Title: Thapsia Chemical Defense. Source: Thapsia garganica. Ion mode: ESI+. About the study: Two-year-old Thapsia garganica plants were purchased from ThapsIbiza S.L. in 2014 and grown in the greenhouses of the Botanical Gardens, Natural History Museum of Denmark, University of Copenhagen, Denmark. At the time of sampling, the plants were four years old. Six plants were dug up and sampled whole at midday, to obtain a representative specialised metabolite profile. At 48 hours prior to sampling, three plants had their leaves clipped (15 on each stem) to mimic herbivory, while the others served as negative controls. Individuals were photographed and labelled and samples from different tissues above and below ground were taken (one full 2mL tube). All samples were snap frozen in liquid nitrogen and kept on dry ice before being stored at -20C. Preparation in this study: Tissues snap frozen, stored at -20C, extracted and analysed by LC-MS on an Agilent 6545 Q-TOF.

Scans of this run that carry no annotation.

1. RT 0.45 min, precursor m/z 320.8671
strong (>30%): 122.9243
medium (5-30%): 236.9034
weak (<5%): 122.9678

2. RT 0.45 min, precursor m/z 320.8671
strong (>30%): 122.9247 224.9356
medium (5-30%): 162.0562
weak (<5%): 225.0092

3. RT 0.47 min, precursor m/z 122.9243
strong (>30%): 41.9900 52.0296 42.9833
medium (5-30%): 42.0224 42.9940 52.0502
weak (<5%): 42.0366

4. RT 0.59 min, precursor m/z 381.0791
strong (>30%): 174.0195 91.0398 164.9480 101.9758 212.8059 181.9662 233.0005 381.0740
medium (5-30%): 187.9974 123.0395 258.9891 285.2889 287.0657 130.1739

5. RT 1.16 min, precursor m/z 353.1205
strong (>30%): 156.8875 55.9321 84.9582 224.9109
medium (5-30%): 173.8555 136.9303 229.2535 129.9078
weak (<5%): 55.9605

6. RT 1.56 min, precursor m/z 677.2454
strong (>30%): 677.2438 645.2194
medium (5-30%): 627.2070
weak (<5%): 646.2212 555.1865 559.2172 617.2206 628.2062 567.1765 443.3112 454.0890 645.3428 515.1474

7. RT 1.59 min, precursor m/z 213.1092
strong (>30%): 55.9331 84.9583 56.9432
medium (5-30%): 56.9629 118.0036 55.0529 65.9900 40.9682 46.9891 172.9539
weak (<5%): 84.9937

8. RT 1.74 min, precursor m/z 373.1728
strong (>30%): 373.1727
medium (5-30%): 190.0825 309.1216 188.0669 174.0509
weak (<5%): 176.0667 285.1543 190.2000 188.2103 133.8864 333.2541 277.2138 173.9368 327.1066

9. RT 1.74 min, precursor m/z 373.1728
strong (>30%): 190.0837 373.1716 188.0663 309.1198
medium (5-30%): 293.1051 180.0756 230.0821 313.1993 183.1173 145.0988 283.1455 231.9140 191.0844 295.0728

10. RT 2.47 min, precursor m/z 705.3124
strong (>30%): 641.2607 553.2390 536.2357 504.2102 432.1915 488.2025 301.1146 591.2293 552.2332 69.0692 598.2542 466.2331 564.2186 389.2014

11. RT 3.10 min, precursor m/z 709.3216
strong (>30%): 287.0551
medium (5-30%): 709.3182 288.0565
weak (<5%): 691.2408 85.0274 677.2460 288.2225 691.2047 604.2313 67.0527 684.5307

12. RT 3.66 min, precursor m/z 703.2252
strong (>30%): 703.2252
weak (<5%): 644.2066 625.2252 653.2189 504.3105 639.9463 629.1833 425.1795 616.2496 557.2044 585.2749 667.4243 585.1916 145.0461

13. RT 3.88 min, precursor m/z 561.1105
strong (>30%): 561.1098
weak (<5%): 410.2316 479.6660 479.1779 328.1571

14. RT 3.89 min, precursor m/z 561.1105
strong (>30%): 561.1089
weak (<5%): 303.0991 405.2308 269.0841 299.7570 419.7736 557.6654

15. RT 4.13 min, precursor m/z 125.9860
strong (>30%): 65.9647 41.1742

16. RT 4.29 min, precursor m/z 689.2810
strong (>30%): 631.2380 543.1836 630.2222 628.1755 661.2473 657.2807 501.2469 685.1580 621.2402 387.2512 686.1404 357.1054 538.1870 643.2032

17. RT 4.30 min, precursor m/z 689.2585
strong (>30%): 630.2300
medium (5-30%): 657.2203 543.1912 661.2457 602.2347 571.2182 571.2479 597.1958 615.2133 513.2420 269.1574 55.0536 658.2197 570.1729

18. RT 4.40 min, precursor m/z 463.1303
strong (>30%): 223.0625 297.0813 281.0503
medium (5-30%): 371.1009 149.0444 355.0692 429.0867 282.0521 341.0192 224.0631
weak (<5%): 207.0323 445.1203 167.0562 223.1167

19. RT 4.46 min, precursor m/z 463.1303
strong (>30%): 281.0511 223.0632
medium (5-30%): 207.0314 149.0446 355.0694 73.0458 266.9991 341.0194 282.0535
weak (<5%): 297.0808 224.0619 265.0203 356.0727 281.1365

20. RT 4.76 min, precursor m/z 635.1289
strong (>30%): 635.1267
medium (5-30%): 564.2328 489.1839 298.1379
weak (<5%): 183.1101 244.2885 515.4138 501.2689 300.7955 564.2921 390.1877 564.3312

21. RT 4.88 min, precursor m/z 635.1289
strong (>30%): 635.1283 603.2446 516.2223 503.2075 90.9767
medium (5-30%): 489.1917 344.1637 575.2263 435.1902 314.0891 245.1517 607.4010 553.1814 575.6999

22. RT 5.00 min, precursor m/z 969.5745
strong (>30%): 923.5335 969.5734 883.5099
medium (5-30%): 951.5742 842.5008 895.5317 659.3600 305.2090 403.2069 898.5121 843.4768 731.3805 924.5356 750.0546

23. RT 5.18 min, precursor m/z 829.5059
strong (>30%): 829.5073 783.4663
medium (5-30%): 703.4013 743.4355 811.4995
weak (<5%): 800.4567 753.4573 702.4324 741.4447 713.4139 647.3331 812.4997 769.1736 397.1756

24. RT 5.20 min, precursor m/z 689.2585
strong (>30%): 602.2492 579.2595 598.2209
medium (5-30%): 601.2434 629.2390 614.2169 587.2247 516.2098 689.2648 599.2123 597.2159 507.3045 603.2538 515.2026

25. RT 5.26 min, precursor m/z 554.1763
strong (>30%): 355.0703 223.0638 371.1012 281.0516
medium (5-30%): 266.9993 356.0713 73.0467 297.0804
weak (<5%): 207.0325 372.1029 355.1606 341.0163 429.0876

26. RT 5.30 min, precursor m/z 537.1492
strong (>30%): 355.0693 223.0631
medium (5-30%): 266.9986 73.0468 371.1006 281.0510 356.0693
weak (<5%): 147.0650 341.0191 415.0335 45.0141 355.2610 372.1012 267.9998

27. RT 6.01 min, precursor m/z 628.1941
strong (>30%): 73.0464 266.9998 281.0518 207.0327
medium (5-30%): 223.0631 355.0706 341.0181
weak (<5%): 149.0449 265.0209 147.0658 73.0887 224.0659 208.0351 324.9884

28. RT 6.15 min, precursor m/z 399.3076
strong (>30%): 399.3048 117.4655
medium (5-30%): 185.1411 175.6725 271.1978
weak (<5%): 117.5031

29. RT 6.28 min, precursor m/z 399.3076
strong (>30%): 165.0701 74.0578 217.7689
medium (5-30%): 92.9283 165.1304

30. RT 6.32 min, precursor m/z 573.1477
strong (>30%): 133.0846 427.2630 88.9964
medium (5-30%): 334.3750
